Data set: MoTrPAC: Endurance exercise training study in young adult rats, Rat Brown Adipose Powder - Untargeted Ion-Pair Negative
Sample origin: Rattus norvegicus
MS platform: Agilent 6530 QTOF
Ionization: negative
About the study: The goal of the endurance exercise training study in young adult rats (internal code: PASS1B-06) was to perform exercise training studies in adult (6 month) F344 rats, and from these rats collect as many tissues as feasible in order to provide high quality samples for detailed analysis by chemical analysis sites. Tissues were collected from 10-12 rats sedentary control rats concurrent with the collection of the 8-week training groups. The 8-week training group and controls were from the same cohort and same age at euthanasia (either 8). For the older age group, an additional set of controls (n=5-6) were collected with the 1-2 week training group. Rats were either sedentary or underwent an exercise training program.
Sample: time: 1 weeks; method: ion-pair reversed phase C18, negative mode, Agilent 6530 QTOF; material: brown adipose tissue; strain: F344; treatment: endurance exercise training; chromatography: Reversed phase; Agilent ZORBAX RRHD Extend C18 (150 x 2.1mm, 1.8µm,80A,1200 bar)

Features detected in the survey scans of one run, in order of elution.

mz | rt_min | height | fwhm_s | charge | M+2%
308.005 | 9.26 | 4.3e3 | 10 | - | -
564.064 | 9.26 | 4.1e3 | 7 | - | -
1073.148 | 9.26 | 2.4e3 | 7 | - | -
1056.663 | 9.26 | 2.3e3 | 6 | - | -
1103.163 | 9.26 | 2.2e3 | 7 | - | -
399.046 | 9.28 | 8.6e3 | 6 | 1 | -
854.127 | 9.28 | 8.5e3 | 9 | 2 | -
1181.673 | 9.28 | 7.8e3 | 5 | 1 | -
1092.119 | 9.28 | 7.5e3 | 6 | 1 | -
881.085 | 9.28 | 7.4e3 | 10 | - | -
311.977 | 9.28 | 7.3e3 | 6 | - | -
970.637 | 9.28 | 6.3e3 | 4 | 2 | -
1182.173 | 9.28 | 5.1e3 | 5 | 1 | -
1076.655 | 9.28 | 5.0e3 | 4 | - | -
309.954 | 9.28 | 3.8e3 | 12 | - | -
232.011 | 9.28 | 3.4e3 | 8 | - | -
1058.151 | 9.28 | 3.1e3 | 8 | 1 | -
1087.144 | 9.28 | 2.9e3 | 5 | - | -
730.076 | 9.28 | 2.7e3 | 10 | - | -
981.628 | 9.28 | 2.6e3 | 5 | - | -
1179.165 | 9.28 | 2.3e3 | 8 | - | -
676.064 | 9.30 | 9.7e3 | 5 | 1 | -
557.092 | 9.30 | 6.9e3 | 13 | - | -
670.049 | 9.30 | 5.8e3 | 7 | - | -
523.012 | 9.30 | 5.3e3 | 9 | - | -
163.937 | 9.30 | 5.2e3 | 8 | - | -
295.007 | 9.30 | 4.4e3 | 7 | - | -
181.947 | 9.30 | 3.9e3 | 7 | - | -
768.128 | 9.30 | 3.9e3 | 12 | 1 | -
903.069 | 9.30 | 3.6e3 | 5 | - | -
1150.213 | 9.30 | 3.5e3 | 4 | - | -
1044.693 | 9.30 | 2.7e3 | 4 | - | -
506.041 | 9.30 | 2.6e3 | 7 | - | -
198.918 | 9.30 | 2.2e3 | 8 | - | -
1120.116 | 9.31 | 5.3e3 | 5 | 1 | -
528.024 | 9.31 | 4.3e3 | 5 | - | -
909.083 | 9.31 | 3.9e3 | 5 | 1 | -
635.121 | 9.33 | 5.1e3 | 5 | 1 | -
1079.173 | 9.33 | 4.5e3 | 5 | - | -
322.045 | 9.33 | 4.4e3 | 5 | - | -
761.042 | 9.33 | 2.6e3 | 5 | - | -
837.087 | 9.35 | 9.5e3 | 4 | 1 | -
698.117 | 9.35 | 7.9e3 | 5 | 1 | -
1026.139 | 9.35 | 7.0e3 | 4 | - | -
1009.100 | 9.35 | 5.9e3 | 5 | 1 | -
1048.122 | 9.35 | 5.4e3 | 4 | 1 | -
626.052 | 9.35 | 4.4e3 | 6 | - | -
689.048 | 9.35 | 3.8e3 | 4 | - | -
1031.082 | 9.35 | 3.2e3 | 5 | 1 | -
1198.150 | 9.35 | 2.4e3 | 6 | - | -
622.070 | 9.36 | 9.0e3 | 6 | 1 | -
987.119 | 9.36 | 5.1e3 | 5 | 1 | -
820.047 | 9.36 | 4.9e3 | 4 | - | -
1170.124 | 9.36 | 4.8e3 | 5 | 1 | -
1179.194 | 9.36 | 3.6e3 | 4 | - | -
1131.103 | 9.38 | 1.2e4 | 5 | 1 | -
133.014 | 9.38 | 7.4e3 | 7 | - | -
1050.127 | 9.38 | 6.8e3 | 8 | 1 | -
1028.145 | 9.38 | 4.6e3 | 6 | 1 | -
1153.083 | 9.38 | 4.4e3 | 5 | 1 | 19
672.009 | 9.38 | 3.8e3 | 7 | - | -
1072.108 | 9.38 | 3.0e3 | 9 | - | -
289.018 | 9.40 | 3.3e3 | 6 | - | -
855.064 | 9.40 | 2.4e3 | 7 | - | -
706.000 | 9.41 | 5.0e3 | 6 | - | -
1010.080 | 9.41 | 2.8e3 | 4 | 1 | -
650.030 | 9.41 | 2.3e3 | 9 | - | -
691.052 | 9.43 | 1.0e4 | 8 | 1 | -
704.042 | 9.43 | 4.2e3 | 8 | 1 | -
644.030 | 9.43 | 3.9e3 | 7 | 1 | -
953.137 | 9.43 | 3.6e3 | 8 | 1 | 19
710.059 | 9.43 | 2.8e3 | 8 | - | -
861.074 | 9.45 | 8.5e3 | 9 | 1 | -
707.016 | 9.45 | 8.0e3 | 8 | 1 | -
1142.119 | 9.45 | 7.1e3 | 6 | 1 | 18
798.013 | 9.45 | 4.3e3 | 9 | - | -
1164.101 | 9.45 | 4.1e3 | 5 | 1 | -
726.032 | 9.45 | 2.7e3 | 8 | - | -
946.052 | 9.45 | 2.5e3 | 10 | 1 | -
614.128 | 9.46 | 3.9e3 | 4 | - | -
924.267 | 9.46 | 2.7e3 | 5 | 1 | -
882.990 | 9.46 | 2.2e3 | 7 | 1 | -
174.041 | 9.48 | 9.0e3 | 5 | - | -
386.034 | 9.48 | 4.9e3 | 6 | 1 | -
524.113 | 9.48 | 2.7e3 | 6 | - | -
803.103 | 9.48 | 2.5e3 | 5 | - | -
620.015 | 9.48 | 2.5e3 | 6 | - | -
259.019 | 9.50 | 4.9e3 | 5 | - | -
633.127 | 9.50 | 2.9e3 | 14 | 1 | 18
663.087 | 9.50 | 2.6e3 | 7 | 1 | -
698.122 | 9.51 | 7.1e3 | 6 | 1 | -
673.052 | 9.55 | 9.6e3 | 7 | 1 | 9
821.091 | 9.55 | 4.1e3 | 6 | 1 | -
695.034 | 9.55 | 3.9e3 | 7 | 1 | -
799.109 | 9.55 | 3.3e3 | 7 | - | -
1177.155 | 9.55 | 2.3e3 | 10 | 1 | -
610.056 | 9.56 | 5.1e3 | 5 | - | -
467.091 | 9.58 | 8.4e3 | 6 | 1 | 17
130.945 | 9.58 | 2.3e3 | 15 | - | -
161.913 | 9.58 | 2.3e3 | 9 | - | -
